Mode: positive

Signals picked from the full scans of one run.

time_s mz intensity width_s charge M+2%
91 144.064 2.4e1 4 - -
91 187.110 1.9e1 9 - -
91 157.015 5.4e1 4 - -
91 409.019 2.9e1 4 - -
91 247.044 2.0e1 10 - -
91 442.971 1.9e1 6 - -
92 215.017 8.6e1 4 - -
92 230.992 5.4e1 5 - -
92 440.980 4.5e1 5 - -
92 589.070 2.9e1 7 - -
92 189.123 2.6e1 3 - -
92 147.026 2.2e1 4 - -
92 263.960 2.2e1 6 - -
92 175.026 2.1e1 12 - -
92 338.088 3.9e1 5 - -
92 263.954 2.7e1 5 - -
93 673.181 7.1e1 4 - -
93 130.050 5.5e1 16 - -
94 229.154 8.0e1 6 - -
94 365.106 4.4e1 6 - -
94 229.158 5.5e1 6 - -
94 348.075 3.2e1 9 - -
94 148.058 2.6e1 6 - -
97 113.966 2.6e1 11 - -
97 188.092 2.0e1 5 - -
98 228.967 2.8e1 7 - -
99 141.958 3.1e1 13 - -
100 261.063 2.7e1 5 - -
101 148.059 2.2e1 3 - -
101 322.081 2.7e1 6 2 -
102 128.949 2.4e1 4 - -
104 141.962 3.9e1 14 - -
104 128.952 2.1e1 10 - -
105 124.050 2.4e1 9 - -
106 130.968 2.7e1 19 - -
106 158.962 3.6e1 4 - -
108 348.070 4.6e1 4 - -
108 166.059 5.2e1 6 - -
109 148.058 2.0e1 7 - -
109 696.078 6.1e1 3 1 -
109 538.128 5.8e1 7 - -
109 190.072 2.5e1 2 - -
110 330.058 8.9e1 4 - -
110 568.134 1.9e1 4 - -
110 113.036 5.1e1 6 - -
110 323.588 2.5e1 5 - -
111 816.266 2.4e1 5 1 -
112 217.952 2.4e1 2 - -
113 524.195 5.8e1 5 - -
113 205.035 3.6e1 7 - -
113 381.083 2.6e1 5 - -
113 166.061 6.1e1 5 - -
113 298.568 3.8e1 3 - -
113 290.979 3.6e1 4 - -
113 275.016 2.5e1 4 - -
113 309.080 2.0e1 3 - -
114 147.044 8.2e1 5 - -
114 183.086 8.0e1 6 - -
114 130.054 6.3e1 4 - -
114 259.043 6.0e1 4 - -
114 189.957 3.6e1 4 - -
114 119.048 3.5e1 4 - -
114 152.059 3.1e1 2 - -
114 409.086 2.8e1 3 - -
114 219.136 2.6e1 7 - -
114 289.973 7.0e1 6 - -
114 269.163 5.4e1 4 - -
114 221.096 2.5e1 3 - -
115 241.155 7.3e1 10 - -
115 247.130 3.7e1 8 - -
115 159.029 2.3e1 9 - -
116 169.013 3.4e1 7 - -
116 142.052 3.0e1 3 - -
116 233.145 2.6e1 3 - -
116 189.125 2.4e1 3 - -
118 133.107 3.7e1 3 - -
119 141.962 3.1e1 8 - -
119 121.066 3.1e1 3 - -
119 219.134 2.8e1 2 - -
120 130.971 2.2e1 6 - -
122 258.144 3.8e1 4 - -
122 116.070 3.8e1 5 - -
123 284.100 8.5e1 4 - -
123 133.105 6.7e1 5 - -
123 261.058 2.8e1 5 - -
124 137.046 2.3e1 2 - -
124 435.211 1.9e1 3 - -
126 141.959 3.2e1 5 - -
127 334.160 8.2e1 4 - -
128 113.964 3.4e1 20 - -
129 275.110 3.0e1 3 - -
129 422.113 3.0e1 3 - -
130 478.110 4.7e1 3 - -
130 203.143 3.1e1 3 - -
130 123.049 2.2e1 4 - -
132 568.136 4.5e1 3 - -
132 221.092 2.9e1 3 - -
133 173.079 2.4e1 4 - -
135 269.108 3.0e1 4 - -
135 275.109 6.0e1 3 - -
